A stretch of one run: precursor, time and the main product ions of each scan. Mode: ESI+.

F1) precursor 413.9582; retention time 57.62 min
   Product m/z          Abund
       69.9310            311
       88.0180            490
       91.9760            403
      111.0840            404
      153.0921            437
      175.0991            418
      227.0121            627
      228.1980            990
      234.8640            726
      236.8381            317
      254.0930           1000
      264.9190            350
      270.9820            723
      300.9660            419
      313.8051            322
      345.6750            324
      356.2530            516
      367.8870            302
      369.7420            552
      385.8000            734
      395.9360            297
      403.9880            330

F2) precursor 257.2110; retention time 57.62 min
   Product m/z          Abund
       56.9830           1000
       68.9590            328
       71.0270            593
       81.0630            441
       83.1080            323
       85.0181            254
       87.1170            235
       95.0890            334
       99.0370            342
      107.1471            270
      107.9390            311
      109.1150            313
      121.0120            377
      133.1160            325
      142.1730            562
      145.0100            241
      159.8430            267
      182.8740            256
      201.1091            327
      211.1051            475
      229.0360            407
      239.1540            230

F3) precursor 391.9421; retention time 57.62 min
   Product m/z          Abund
       65.0131            211
       70.9560            271
       86.0491            210
       87.1110            266
      148.9240            385
      150.0370            618
      154.9681            249
      188.9711            264
      208.1870            319
      219.0760           1000
      243.7870            296
      244.9380            306
      251.7930            236
      256.8930            338
      262.8760            485
      269.8730            580
      280.7030            321
      281.1340            457
      291.1771            292
      346.9540            393
      361.1350            386
      364.8440            293

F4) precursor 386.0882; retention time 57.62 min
   Product m/z          Abund
       72.9960            146
       91.0040            174
       99.0851             96
      145.0390            159
      149.0420            211
      159.9131            115
      160.9240            111
      162.9630            260
      166.9411            124
      216.9360            184
      219.1201            750
      221.0990            204
      222.0280            308
      225.0151            392
      226.0800            647
      238.9970            232
      240.1170            279
      244.9541           1000
      263.0320            664
      296.1430            108
      300.0110            252
      339.9330            102

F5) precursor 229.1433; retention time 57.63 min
   Product m/z          Abund
       54.9260             86
       69.0111            206
       73.0520             40
       88.0480             68
      100.0291           1000
      108.0410            134
      109.0171             54
      114.0851            130
      115.0431             76
      150.8570             48

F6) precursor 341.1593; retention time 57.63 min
   Product m/z          Abund
       72.9710            704
       80.9771             51
       91.0051            704
       99.0490           1000
      269.0860             51
      325.0060            260

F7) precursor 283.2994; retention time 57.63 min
   Product m/z          Abund
       54.9051            107
       88.0471            344
      142.0630           1000

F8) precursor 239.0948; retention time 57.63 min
   Product m/z          Abund
       44.9821            121
       58.9480             89
       72.9151            287
       74.0360            156
       89.0911             81
       91.1160            483
       92.1211            264
       96.0730             85
      116.8730            205
      125.9460             97
      130.1260            117
      155.8591            101
      156.8681            143
      157.9260            123
      168.0371            194
      183.0300             95
      184.1550            106
      194.0251            155
      210.9211             92
      212.2190            183
      216.8910             86
      222.0490           1000

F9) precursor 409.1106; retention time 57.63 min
   Product m/z          Abund
       71.0021             68
      228.9940           1000
      250.9030             55
      271.0121            875
      288.9190             65
      348.7300             51
      349.1001             60
      364.7401             48
      380.6510             56
      385.7410             49

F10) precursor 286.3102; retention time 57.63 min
   Product m/z          Abund
       57.0401            302
       71.0241             74
       84.9730            324
       85.9130             90
       97.0151             72
       99.9860             98
      124.9770             70
      144.1400             78
      144.9940            530
      159.9410            109
      160.9901            361
      162.9310            692
      170.9361             97
      172.8980             96
      217.0311            584
      218.9730           1000
      226.0740            122
      235.1151             78
      244.0680            196
      244.9760            399
      251.2870            107
      262.8920            285

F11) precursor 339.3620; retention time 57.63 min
   Product m/z          Abund
       56.9810            933
       69.0090            660
       71.0550            498
       73.0380            197
       81.0370            380
       83.0400            719
       85.0450            472
       87.0030            433
       97.1101           1000
      109.0471            338
      133.1171            307
      169.9221            215
      184.9371            217
      195.8120            266
      199.1350            271
      215.0951            344
      216.0271            329
      225.9901            838
      229.1220            232
      244.0390            275
      247.0280            368
      321.2431            290

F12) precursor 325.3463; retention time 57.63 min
   Product m/z          Abund
       54.9171            263
       57.0351           1000
       68.9990            423
       71.0910            220
       81.0941            399
       83.0600            402
       85.0500            669
       86.9330            120
       94.9881            163
       99.1020            140
      101.0801            161
      109.0311            262
      111.1111            118
      123.0500            238
      179.1400            156
      187.2390            119
      229.1721            143
      235.1760            140
      246.7610            143
      265.2161            119
      273.1571            112
      307.2520            233

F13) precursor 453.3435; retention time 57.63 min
   Product m/z          Abund
       72.0600            234
      111.0430            298
      164.2070            279
      202.8201            199
      209.2140            432
      210.0680            378
      226.2771            320
      267.1580            198
      268.2841            157
      284.9410            176
      290.9091            155
      326.2001            317
      336.0980            399
      347.1400            154
      355.8820            152
      358.1280            163
      389.8311            183
      419.3360            163
      424.9840            175
      435.1871           1000
      435.9120            164
      444.2331            357

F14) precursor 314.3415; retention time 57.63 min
   Product m/z          Abund
       54.9650            749
       79.0670             53
       81.0130            427
       90.9881            919
       92.0210            527
       99.0070            121
      148.9091            458
      149.9130            303
      153.0831             47
      225.0690           1000
      225.9601             57

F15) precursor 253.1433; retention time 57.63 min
   Product m/z          Abund
       54.9850            205
       56.9181            879
       59.0150            249
       69.0350            263
       80.9570            163
       85.0310            356
       95.0340            305
       96.9391            216
       99.0340           1000
      109.0741            352
      111.0711            252
      113.0201            154
      122.9811            279
      133.1051            142
      141.0620            900
      151.0461            141
      179.1150            214
      193.2450            151
      197.1020            660
      225.1551            182
      228.9320            140
      235.1201            218

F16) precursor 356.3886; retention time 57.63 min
   Product m/z          Abund
       57.0470            288
       67.0630             58
       72.9750            855
       74.0030            227
       87.0050            151
       91.0240            785
       91.9841            224
      157.0631             63
      177.0720            120
      215.1111             71
      248.8100             62
      249.3061            120
      253.1790            158
      255.2670             59
      257.1180             94
      269.0431            181
      269.9590            273
      284.2840             63
      285.0341            453
      285.9380           1000
      312.2510             74
      314.8830             96

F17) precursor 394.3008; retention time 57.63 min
   Product m/z          Abund
       56.9070            218
      109.0131            442
      115.8430            217
      135.9551            214
      148.8821            821
      151.1211           1000
      162.8730            335
      167.1200            290
      175.2181            228
      253.0060            545
      257.2160            316
      259.1330            215
      260.8440            299
      271.0941            472
      274.7870            207
      291.2490            257
      292.1320            365
      331.2261            398
      359.2891            488
      366.0410            216
      376.2330            296
      377.1660            205

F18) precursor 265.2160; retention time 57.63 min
   Product m/z          Abund
       56.9190            965
       81.0820            428
       94.9370            392
      109.0330            563
      119.1110            530
      121.1011            724
      122.9541            701
      130.9390            357
      135.0980            759
      135.9670            382
      147.0240            357
      148.9850           1000
      151.0040            404
      160.9230            502
      162.8511            394
      177.0011            976
      178.8250            354
      190.9210            397
      221.0320            409
      223.0110            559
      237.0500            593
      247.0771            642

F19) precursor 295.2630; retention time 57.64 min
   Product m/z          Abund
       73.0110            124
       91.1080            365
      225.0750           1000
      226.9261            175

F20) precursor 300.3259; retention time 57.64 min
   Product m/z          Abund
       54.9430            239
       56.9510           1000
       58.0440            198
       59.9421            184
       81.0640            191
       85.0520            446
       86.1060            654
      111.1080            300
      125.1570            397
      133.1041            233
      138.8990            215
      226.9111            194
      240.1361            240
      240.9831            207
      250.2080            220
      257.0280            212
      265.2610            341
      270.1650            226
      281.7420            296
      282.0721            259
      283.2270            284
      284.0660            624

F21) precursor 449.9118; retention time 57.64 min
   Product m/z          Abund
       91.0251            307
       98.9520           1000
      132.8810             87
      208.7970            329
      209.1490            159
      210.0960            211
      210.9810            845
      226.2310            146
      269.0251            108
      285.0820            193
      290.9330            116
      320.8541            274
      322.7990            105
      331.0311            171
      336.1310            164
      348.1380            173
      354.9680            187
      378.2660            101
      404.4610            129
      413.7700             91
      415.1200             94
      432.7500            162

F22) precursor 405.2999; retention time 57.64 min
   Product m/z          Abund
       56.9240            396
       71.0700           1000
       90.9840            282
       98.9580            210
      100.9691            239
      148.9540            956
      166.9890            227
      168.8331            281
      222.2491            252
      223.0190            418
      224.1400            429
      226.1790            386
      226.8280            581
      228.0000            308
      239.0130            580
      240.0310            286
      241.0030            254
      242.0350            541
      297.2600            199
      297.6780            282
      298.0650            583
      315.7281            203

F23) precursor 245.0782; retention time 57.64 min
   Product m/z          Abund
       54.9950            101
       83.0920             83
       84.0490             67
       86.0120            124
       99.0590            144
      114.0620             57
      132.9600             61
      140.0060             72
      145.0410            634
      158.9160             80
      159.8640             51
      160.9301            553
      161.8780             52
      162.9780           1000
      170.9400             99
      178.9570            140
      214.9790             96
      217.0060            561
      219.0300            202
      221.9991            214
      227.1030             54
      234.9790            102

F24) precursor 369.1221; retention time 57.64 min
   Product m/z          Abund
       56.8900            165
       71.0160            296
       73.0230            871
       73.9320            298
       91.0160            805
       92.0630            250
      101.0021            313
      111.0480            810
      112.0631            187
      128.9411            681
      130.0030            274
      147.0180            473
      147.9791            181
      148.9860            163
      150.9241            170
      166.9790            163
      167.8860            161
      284.9830            540
      285.9991           1000
      301.0010            141
      302.0930            341
      356.0560            583

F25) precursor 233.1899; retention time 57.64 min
   Product m/z          Abund
       56.9361           1000
       59.0460            289
       69.0121            263
       84.9500            288
       95.0470            216
      106.9491            354
      119.0800            146
      120.9710            310
      145.0021            320
      148.9580            422
      151.0261            149
      158.8620            147
      160.9840            309
      162.9860            500
      172.9471            148
      175.2040            240
      177.0790            348
      189.1231            178
      202.9261            243
      215.0931            580
      216.9751            437
      218.8470            495

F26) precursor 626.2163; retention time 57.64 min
   Product m/z          Abund
       72.9731            129
      149.0011            208
      167.0340            285
      221.0540            456
      222.0560            176
      223.0460            248
      224.9991            500
      225.9541            220
      226.9771            337
      239.0240           1000
      240.0390            392
      241.0681            305
      280.9670             94
      295.1810            544
      296.1530            155
      297.0190            475
      299.0381            286
      299.9830            132
      301.0280            328
      315.1210            125
      370.0341            139
      371.0391            271

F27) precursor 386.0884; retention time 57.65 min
   Product m/z          Abund
       73.0271            179
       91.0700            209
      148.8141            191
      150.9540            158
      161.9360            365
      167.0830            155
      169.0811            209
      173.9270            177
      217.9511            291
      220.0811            142
      223.0770            395
      225.0480            690
      226.0820            283
      227.0960           1000
      228.0050            182
      228.9230            195
      238.9530            150
      241.0510            415
      244.9810            219
      245.9590            734
      298.9951            231
      301.0500            307

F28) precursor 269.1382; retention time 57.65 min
   Product m/z          Abund
       42.9061             62
       45.9760             81
       55.9210            119
       56.9911            251
       58.0130             76
       59.9730            103
       67.9961            119
       71.0240            230
       78.9090             67
       82.9951             55
       85.1080             96
       89.0321             79
       97.9650             61
       99.0470           1000
      100.0450            643
      111.0000             57
      133.0450            161
      158.0530            301
      198.0920             91
      213.9120             74
      217.9061             56
      228.0260            193

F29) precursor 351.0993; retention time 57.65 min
   Product m/z          Abund
       56.9020            100
       58.9050            133
       69.0331             79
       83.0470             80
       84.9010             83
       98.9791             78
      100.8810            574
      109.1020             70
      123.0500             94
      133.9871             89
      148.9560             71
      179.0040            111
      183.1331            119
      210.1231             90
      218.2550             80
      227.9910           1000
      231.2231            154
      234.1621             97
      235.8271             84
      292.8271             97
      309.0450             94
      333.1461            124

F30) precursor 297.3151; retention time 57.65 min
   Product m/z          Abund
       54.9270            237
       56.9720            245
       68.9741            120
       70.9401            107
       73.0600            227
       74.9580            154
       80.9910            171
       85.1060             89
       91.0980            182
       93.0400            123
       95.0971             68
       97.0980            138
      111.0980            114
      199.1431             47
      224.9870            525
      226.0650            151
      227.0760           1000
      229.0111            162
      279.1970            123
      280.9810            207
      282.9750            154
      283.3470             41

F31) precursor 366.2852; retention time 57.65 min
   Product m/z          Abund
       56.9700           1000
       57.9290             89
       70.9440             99
       88.0650            131
       89.0600             77
       96.9700            173
       99.0991            202
      101.0310            791
      115.1030            311
      133.0271            129
      137.9330             87
      150.9281            226
      157.1121            302
      217.9090            143
      246.1260            125
      250.9740            116
      291.8090             96
      303.9170            146
      330.1890            110
      348.0491            180
      348.9311            256
      357.8070            123

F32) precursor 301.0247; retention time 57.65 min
   Product m/z          Abund
       56.9470            198
       86.9711            134
       98.9771            242
      126.0260            176
      147.0450            129
      173.1141            131
      210.7760            155
      211.1121            130
      213.1200            129
      214.8831            273
      215.9751            310
      219.1800            126
      227.1491            180
      240.9101            130
      241.9980           1000
      244.0381            120
      255.0380            541
      257.0930            269
      260.0150            193
      282.8590            179
      283.2230            227
      284.9011            117

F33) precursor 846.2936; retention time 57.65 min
   Product m/z          Abund
      149.0591            260
      166.9950            258
      221.0970           1000
      225.0420            572
      226.8761            233
      239.1031            621
      285.8590            149
      295.0591            627
      299.2670            273
      306.0640            312
      327.1720            159
      354.7670            176
      369.0800            382
      470.8201            157
      478.5280            158
      510.0270            151
      564.1160            185
      577.1430            159
      605.1581            205
      626.4760            323
      673.2860            154
      775.3270            203

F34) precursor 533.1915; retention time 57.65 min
   Product m/z          Abund
       73.0050            259
       90.9260             90
      149.0361            442
      150.0511            121
      166.9400            421
      220.9640            415
      221.9210            221
      224.9910            819
      226.1370            240
      226.8701            235
      229.0951             95
      239.1431           1000
      240.0610            603
      243.8740             91
      271.7041             83
      282.0710            252
      295.1660            172
      296.0661            190
      299.1390            250
      300.0210             85
      370.3020            171
      516.1890             81

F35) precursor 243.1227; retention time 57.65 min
   Product m/z          Abund
       57.0340            646
       80.9720            342
       94.9890            574
       99.0290            456
      102.0780            422
      104.9580            446
      107.1400            310
      109.1081            564
      112.9841           1000
      116.8960            835
      121.0240            445
      135.1390            468
      145.0981            294
      156.0520            360
      159.0601            478
      160.0681            434
      160.8760            342
      173.1250            459
      187.0691            340
      199.1540            302
      200.9470            299
      225.1950            392

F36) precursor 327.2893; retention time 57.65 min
   Product m/z          Abund
       56.9550             79
       67.0581             52
       71.0230             46
       80.9530             41
       83.0281             60
       85.1080             45
       89.0090             44
       95.0470             84
       98.9751           1000
      152.0131             45
      153.0290            197
      170.9631             73
      174.9820            136
      215.1181             53
      227.7900             47
      229.0550             92
      233.0441            362
      250.9470            208
      309.0441             46

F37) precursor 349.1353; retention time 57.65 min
   Product m/z          Abund
       57.0210            354
       81.0160             66
       83.0640             50
       83.9771             75
       85.9450             57
       97.0840             54
      100.0330            115
      114.9900             90
      142.0361             89
      147.1040           1000
      148.9600            111
      186.8360             59
      189.1030             60
      198.7980             50
      203.1271             54
      208.8030             49
      228.9120            113
      229.2610            145
      232.9741             49
      270.8550             84
      307.0320             46
      330.9971             98

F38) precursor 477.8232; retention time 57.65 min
   Product m/z          Abund
      148.9660            578
      149.9470            463
      167.0950            301
      221.0330            365
      223.1851            389
      224.0850            521
      226.2290            349
      227.1700            540
      227.9111            247
      239.1130            430
      240.2741            336
      241.9860            604
      295.7830            335
      296.1340            313
      298.0790            785
      300.0461            665
      301.1241            448
      302.0240            482
      305.3181            248
      372.1940           1000
      422.4341            259
      461.1770            261

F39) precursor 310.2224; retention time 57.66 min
   Product m/z          Abund
       57.0090             53
       58.9220            392
       60.0211            158
       68.9620             45
      101.0780           1000
      120.9310             46
      136.9240             41
      161.0590             63
      179.2140             49
      203.1381             55
      207.2660             52
      208.1401             45
      265.1150             63
      269.8611             59
      282.1060             46
      291.9210             74

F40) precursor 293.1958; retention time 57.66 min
   Product m/z          Abund
       73.0790            203
       91.0411            249
      224.9971           1000
      227.0610            182

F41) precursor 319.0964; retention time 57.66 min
   Product m/z          Abund
       54.9031             57
       56.9850            146
       66.9080             64
       70.9721             55
       74.9670            106
       88.9621             81
       98.9350           1000
      113.1361            347
      120.9870            392
      135.0100             56
      146.9491             72
      148.9821             79
      190.8600             60
      218.8200            131
      225.1620             83
      259.2620             75
      262.1240             56
      266.2161             57
      273.1670            123
      283.1270             66
      301.0851            132
      308.9890             75

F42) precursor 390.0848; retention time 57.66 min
   Product m/z          Abund
       86.0710            730
       87.1130            326
       90.9651            320
       99.0340            902
      142.0590           1000
      146.9041            237
      149.1271            472
      175.0490            335
      187.2280            287
      225.0440            354
      245.2391            279
      248.8270            282
      251.8510            236
      266.9880            260
      268.2050            362
      300.8410            526
      330.3040            325
      343.8840            468
      354.9331            869
      357.0540            312
      372.6910            546
      373.1550            535

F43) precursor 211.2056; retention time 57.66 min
   Product m/z          Abund
       54.9840            148
       56.9841            313
       69.1001            272
       71.0200            183
       81.0410            293
       85.0600            174
       95.0181            708
       97.1010            199
      105.0120           1000
      109.1050            470
      112.9940            183
      123.0701            290
      126.9970            153
      140.0610            195
      147.0711            186
      149.0940            239
      151.1010            269
      155.0620            355
      169.0300            155
      183.0651            427
      193.0830            192
      200.9780            275

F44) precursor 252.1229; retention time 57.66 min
   Product m/z          Abund
       56.9401            772
       57.9960            168
       58.9271           1000
       59.9260            298
       87.0580            144
       98.9710            303
      101.0311            351
      117.8471            156
      121.0620            281
      140.0980            216
      149.0730            191
      150.0410            175
      150.8570            154
      152.1820            167
      163.0920            188
      196.0640            266
      197.8400            223
      207.9760            383
      223.9890            305
      228.9370            172
      234.2500            188
      235.0670            497

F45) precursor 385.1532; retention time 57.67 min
   Product m/z          Abund
       73.0520            279
       91.0640            250
      149.0321            197
      161.9111            527
      167.0150            194
      171.9971            199
      173.9081            163
      217.9241            302
      219.0430            234
      219.9660            222
      221.0410            381
      223.0740            239
      224.9180            708
      225.8820            206
      227.0420           1000
      229.0970            148
      239.0480            284
      241.0210            520
      244.9030            251
      246.0040            519
      299.0320            314
      301.0551            362

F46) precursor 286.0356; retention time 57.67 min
   Product m/z          Abund
       56.9550            461
       69.0271            117
       71.0610            113
       97.0660            108
      124.9570            120
      142.9400            114
      144.9801            688
      153.1221             96
      159.9500            267
      160.8881            402
      162.9860           1000
      170.9470            148
      172.9620            229
      201.0570             93
      214.9261            131
      216.8140            208
      217.1950            466
      218.9411            965
      244.9980            344
      262.9911            296
      269.9471            224
      286.0381            439

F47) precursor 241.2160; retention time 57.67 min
   Product m/z          Abund
       54.9140            822
       56.9170            978
       68.9760            889
       70.9401            525
       81.0090            336
       85.0461            631
       95.1321            686
       97.0750            639
       99.0400            477
      111.0830            669
      114.0420            514
      121.0981            587
      123.0920            391
      125.0921            379
      138.9750            393
      141.0091            501
      149.1401            413
      157.1350            640
      158.9570            571
      185.2211            363
      213.0511            688
      223.0620           1000

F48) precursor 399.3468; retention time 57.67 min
   Product m/z          Abund
       55.0241            635
       56.9100            862
       70.9381            545
       71.9861            261
       82.9890            359
       84.0731            147
       85.0480            323
       87.9740           1000
       98.8591            219
      101.9710            171
      111.0880            755
      112.1110            188
      129.0500            467
      130.0270            359
      142.9450            193
      147.1130            153
      198.7740            298
      199.1651            583
      200.1450            496
      215.1741            188
      258.7860            341
      300.0660            162

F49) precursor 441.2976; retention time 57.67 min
   Product m/z          Abund
       99.0530           1000
      352.1620            371

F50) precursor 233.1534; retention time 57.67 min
   Product m/z          Abund
       56.9550            926
       58.9651            685
       69.0510            496
       70.9011            319
       84.9270            500
       93.1050            456
       95.1110            406
      105.1190            634
      132.9480            364
      135.0141            444
      145.0791            611
      158.9181            652
      160.9960            430
      162.9321            667
      168.0321            299
      173.0411            512
      175.0720            321
      176.8640            534
      191.0620            522
      194.8900            499
      215.0371            507
      218.8850           1000

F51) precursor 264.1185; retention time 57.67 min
   Product m/z          Abund
       54.9010            121
       57.0031            354
       70.8801            123
       81.0350            110
       94.9631            143
      109.9540             90
      110.9651            106
      112.8601            224
      123.0760            172
      131.1031            105
      147.9310            133
      161.9370            220
      163.0361            352
      177.9491            135
      190.0351             93
      204.0300            662
      218.2120            127
      218.8561            100
      221.9941           1000
      236.1431            111
      245.9770            317
      258.8650            109

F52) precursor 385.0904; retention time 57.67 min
   Product m/z          Abund
       57.0581            113
       71.0770            119
       73.0110            155
       91.0990             91
      101.0881            199
      111.1411            507
      129.0361           1000
      147.0580            345
      151.0810             53
      225.0440             55
      226.0190            151
      226.8510            174
      227.2260             74
      227.8440            110
      228.2270             67
      240.9780             62
      242.1650             67
      246.9411            125
      285.1470            154
      298.1300             56
      355.1080            211
      371.0500             57

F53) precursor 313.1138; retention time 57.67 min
   Product m/z          Abund
       54.9401            492
       57.0231             54
       81.0390            258
       91.0620           1000
       92.0270            635
       99.0680             71
      149.0540            521
      150.0520            295
      225.0630            555
      226.0430             56

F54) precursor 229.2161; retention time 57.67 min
   Product m/z          Abund
       54.9520            191
       56.9760             91
       69.0110            322
       73.0060             61
       83.0550             85
       88.0350            174
       93.0001             50
       95.0261             90
       97.0940             68
      100.0921           1000
      101.0580             60
      105.0690             86
      108.0670            336
      114.0730            226
      114.9841            187
      120.9960             45
      141.0750             47
      150.8910            144
      173.1860             49
      182.9400             53
      200.9631             73
      211.0091             67

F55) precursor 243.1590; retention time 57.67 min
   Product m/z          Abund
       54.9330           1000
       56.9760            550
       71.0950            182
       81.0370            199
       95.0370            145
      101.8740            155
      104.9591            159
      112.9340            571
      117.0481            425
      123.0880            147
      130.9191            135
      132.9500            144
      142.0521            223
      156.9191            247
      158.9861            158
      173.0540            153
      175.0431            132
      178.0580            274
      183.1980            219
      197.0671            162
      225.1430            287
      225.9990            166

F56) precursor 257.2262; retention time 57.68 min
   Product m/z          Abund
       54.9150            466
       56.9720           1000
       66.9231            316
       71.0760            495
       83.1050            363
       84.9601            235
       89.0171            297
       91.0651            169
       95.1050            298
      108.0740            535
      119.1230            207
      121.0120            309
      134.9480            364
      135.9860            321
      142.0400            391
      145.1100            163
      156.9520            158
      158.9651            527
      173.0241            358
      182.8990            199
      211.1040            206
      233.7861            230

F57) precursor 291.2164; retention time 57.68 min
   Product m/z          Abund
       56.9220            100
       59.0540            111
       68.9660             44
       73.0631             47
       81.0600             45
       95.0790             43
      101.0480           1000
      109.1390             86
      111.0461             50
      123.1641            127
      135.1451             59
      148.9761            107
      169.0701             41
      191.1731             43
      237.1430            100

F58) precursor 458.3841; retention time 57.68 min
   Product m/z          Abund
       69.9281            174
       73.9050            123
       84.1130            134
      108.9290            160
      127.1210           1000
      135.0910             91
      153.0491            289
      169.0740            134
      197.9180            115
      199.1060            310
      203.1371            577
      209.0210             91
      239.2500             94
      240.2280            120
      241.0451            106
      275.1571            104
      387.0330            102
      395.8310             91
      396.2530            113
      415.2180            255
      423.8740            102
      441.0421             95

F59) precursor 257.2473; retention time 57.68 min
   Product m/z          Abund
       56.9191            313
       58.0350           1000
       69.0030            226
       84.8900            171
       95.0530            199
       99.0511            173
      106.0480            171
      111.1391            523
      134.9381            283
      142.1320            311
      144.9830            179
      153.0120            230
      159.9861            275
      161.0401            330
      173.9390            166
      184.1431            271
      185.0680            188
      202.1271            180
      204.9681            193
      215.9930            866
      223.1790            291
      240.0460            416

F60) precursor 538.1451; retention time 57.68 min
   Product m/z          Abund
       72.9270             76
       91.0861             52
      149.0050            155
      167.0031            189
      168.1200             62
      168.9081             85
      223.0180            109
      225.0020             77
      239.0161             87
      280.9401            104
      281.8481             67
      283.1420            163
      299.0660            769
      299.9740            409
      301.0190           1000
      344.8890             74
      346.9420            153
      360.9840            223
      415.9730             55
      417.1081            385
      505.1520            182
      529.1141             55

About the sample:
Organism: Homo sapiens
MS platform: Orbitrap Eclipse
Study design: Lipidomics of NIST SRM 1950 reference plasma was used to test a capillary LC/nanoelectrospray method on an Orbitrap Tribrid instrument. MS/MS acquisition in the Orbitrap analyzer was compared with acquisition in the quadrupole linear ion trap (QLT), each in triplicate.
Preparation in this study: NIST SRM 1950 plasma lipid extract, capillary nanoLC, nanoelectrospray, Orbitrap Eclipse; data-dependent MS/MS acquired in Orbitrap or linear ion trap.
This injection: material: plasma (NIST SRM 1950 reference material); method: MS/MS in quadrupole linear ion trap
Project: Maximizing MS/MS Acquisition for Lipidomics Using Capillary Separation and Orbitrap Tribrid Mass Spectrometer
